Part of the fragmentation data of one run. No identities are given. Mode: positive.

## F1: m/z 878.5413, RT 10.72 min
{"peak_list": {"104.1074": 3,"146.0054": 3,"184.0733": 64,"518.3208": 6,"608.8591": 3,"842.5051": 3,"844.5273": 14,"860.5347": 27,"878.5378": 100}}

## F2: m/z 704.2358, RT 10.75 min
{"peak_list": {"104.1074": 16,"184.0742": 4,"313.2739": 68,"478.3326": 3,"496.3399": 17,"518.3260": 4,"538.4853": 2,"585.2286": 100,"587.2255": 58,"621.2082": 28,"623.2036": 57,"641.1649": 7,"659.1736": 15}}

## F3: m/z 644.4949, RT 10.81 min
{"peak_list": {"117.0627": 5,"179.1141": 6,"184.0744": 7,"295.0611": 6,"431.2716": 7,"448.6704": 7,"518.3217": 9,"621.8811": 7,"626.4894": 37,"644.5026": 100}}

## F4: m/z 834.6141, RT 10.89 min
{"peak_list": {"69.0438": 5,"71.9394": 15,"71.9435": 12,"152.8875": 5,"184.0737": 11,"225.9425": 6,"225.9663": 6,"443.6858": 6,"492.7725": 6,"554.8125": 7,"584.4198": 6,"834.6219": 100}}

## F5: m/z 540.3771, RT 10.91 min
{"peak_list": {"53.9792": 12,"139.8643": 14,"496.3375": 100,"523.4199": 81}}

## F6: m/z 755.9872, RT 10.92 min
{"peak_list": {"104.1077": 37,"131.1134": 6,"224.2692": 6,"250.1948": 6,"330.8653": 6,"398.1194": 6,"460.8483": 6,"496.3394": 100,"497.3347": 7,"755.9855": 12}}

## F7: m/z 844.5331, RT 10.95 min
{"peak_list": {"104.1073": 1,"167.1139": 1,"184.0736": 12,"518.3254": 1,"688.4167": 3,"723.6803": 1,"744.4391": 3,"810.5306": 4,"826.5250": 11,"844.5345": 100}}

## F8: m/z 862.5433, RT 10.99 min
{"peak_list": {"104.1077": 2,"184.0735": 40,"688.4238": 2,"706.4274": 1,"728.4489": 1,"744.4437": 3,"762.4556": 2,"774.4569": 1,"810.5329": 2,"826.5225": 3,"828.5389": 11,"844.5342": 24,"862.5446": 100}}

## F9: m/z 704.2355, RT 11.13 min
{"peak_list": {"104.1075": 21,"184.0740": 2,"478.3319": 3,"496.3376": 11,"585.2279": 100,"587.2259": 55,"621.2047": 17,"623.2026": 40,"641.1680": 8,"704.2405": 10}}

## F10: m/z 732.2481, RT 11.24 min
{"peak_list": {"68.9312": 5,"71.1059": 28,"104.1078": 22,"180.0533": 5,"184.0737": 7,"611.2438": 45,"613.2429": 100,"649.2200": 26,"651.2161": 13}}

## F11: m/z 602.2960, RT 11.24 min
{"peak_list": {"51.0430": 2,"71.0331": 11,"71.0375": 18,"72.0977": 2,"79.9197": 2,"184.0734": 3,"203.9450": 2,"260.1082": 2,"260.2805": 2,"319.8682": 3,"407.6573": 2,"456.8112": 2,"544.3397": 31,"556.0168": 2,"572.3594": 3,"586.7465": 2,"602.2964": 100}}

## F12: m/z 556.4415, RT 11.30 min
{"peak_list": {"71.9794": 25,"162.9109": 4,"194.7754": 4,"371.2277": 7,"411.0915": 5,"556.4435": 100}}

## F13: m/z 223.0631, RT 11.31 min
{"peak_list": {"59.0179": 10,"79.8884": 10,"102.0581": 12,"170.1639": 11,"223.0645": 100}}

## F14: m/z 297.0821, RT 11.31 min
{"peak_list": {"93.9037": 18,"125.0328": 22,"175.9595": 32,"281.0522": 100}}

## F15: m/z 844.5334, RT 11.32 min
{"peak_list": {"97.9614": 1,"104.1081": 1,"112.9810": 1,"184.0738": 18,"225.2873": 1,"274.1933": 1,"534.5449": 1,"688.4232": 1,"704.4135": 1,"723.5048": 1,"744.4392": 1,"808.5118": 1,"810.5277": 8,"826.5226": 24,"844.5344": 100}}

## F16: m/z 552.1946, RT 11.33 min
{"peak_list": {"150.9875": 6,"279.2699": 6,"371.1057": 7,"426.0970": 7,"489.1270": 29,"507.0049": 6,"541.6111": 6,"552.1957": 100}}

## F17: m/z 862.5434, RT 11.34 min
{"peak_list": {"100.1042": 1,"104.1075": 1,"184.0734": 46,"367.4237": 2,"455.9558": 1,"688.4289": 2,"723.6276": 2,"826.5300": 2,"828.5372": 11,"844.5344": 19,"862.5436": 100}}

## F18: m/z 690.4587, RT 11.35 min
{"peak_list": {"145.0771": 8,"184.0734": 9,"199.9180": 7,"411.3923": 8,"505.7304": 8,"524.5164": 9,"561.3080": 32,"599.3580": 45,"617.3687": 100,"655.4153": 14,"672.4229": 19,"675.3356": 10,"683.7573": 10}}

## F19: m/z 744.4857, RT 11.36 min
{"peak_list": {"65.1276": 5,"67.8684": 5,"71.4081": 22,"71.4124": 34,"80.6644": 5,"93.9130": 6,"96.7194": 8,"117.5749": 6,"188.2797": 6,"723.4777": 10,"744.4872": 100}}

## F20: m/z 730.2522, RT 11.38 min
{"peak_list": {"104.1076": 19,"113.8450": 3,"138.1834": 3,"164.9879": 3,"216.8769": 3,"278.7917": 4,"337.8033": 4,"504.3494": 4,"522.3540": 7,"601.0047": 4,"611.2426": 100,"613.2437": 55,"647.2198": 16,"649.2184": 24,"723.5064": 5,"723.6139": 5,"730.2520": 7}}

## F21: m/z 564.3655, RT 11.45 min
{"peak_list": {"71.0292": 26,"83.0125": 2,"87.9574": 2,"184.0734": 17,"356.7979": 2,"457.9203": 2,"564.3670": 100}}

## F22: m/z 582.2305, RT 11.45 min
{"peak_list": {"71.9054": 7,"71.9095": 8,"182.0105": 3,"208.8912": 3,"243.7291": 3,"335.0401": 3,"466.7130": 3,"524.2733": 16,"582.2293": 100}}

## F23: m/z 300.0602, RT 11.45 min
{"peak_list": {"51.9492": 4,"71.8782": 9,"186.9946": 4,"207.0121": 4,"245.9713": 4,"282.0527": 6,"300.0627": 100}}

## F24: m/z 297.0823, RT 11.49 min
{"peak_list": {"103.9029": 21,"159.0142": 22,"165.8661": 22,"172.8404": 21,"204.8911": 24,"281.0510": 100}}

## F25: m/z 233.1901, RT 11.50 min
{"peak_list": {"57.0708": 25,"143.0387": 5,"171.1382": 29,"233.1897": 100}}

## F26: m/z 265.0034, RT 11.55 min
{"peak_list": {"62.9492": 2,"71.0685": 28,"110.0648": 2,"236.0960": 2,"237.9909": 3,"255.9767": 2,"256.0031": 64,"265.0035": 100}}

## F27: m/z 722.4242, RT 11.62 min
{"peak_list": {"74.0309": 4,"80.9835": 4,"184.0736": 18,"320.9613": 4,"451.9385": 4,"516.2815": 4,"714.6985": 5,"722.4219": 100}}

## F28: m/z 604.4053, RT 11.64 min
{"peak_list": {"64.9147": 4,"458.8825": 4,"504.5044": 5,"526.2798": 5,"604.4056": 100}}

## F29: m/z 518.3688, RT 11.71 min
{"peak_list": {"184.0741": 99,"489.7162": 87,"498.4677": 100}}

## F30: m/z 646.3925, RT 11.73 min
{"peak_list": {"139.1292": 4,"158.8176": 4,"341.3047": 43,"386.4506": 5,"481.9535": 5,"565.3094": 7,"583.3250": 100,"601.3378": 18,"646.3958": 38}}

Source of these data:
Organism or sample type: Mus musculus
MS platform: Q Exactive
This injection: genotype: wild type; material: whole brain; extract: chloroform lipid extract, 3x diluted
Study: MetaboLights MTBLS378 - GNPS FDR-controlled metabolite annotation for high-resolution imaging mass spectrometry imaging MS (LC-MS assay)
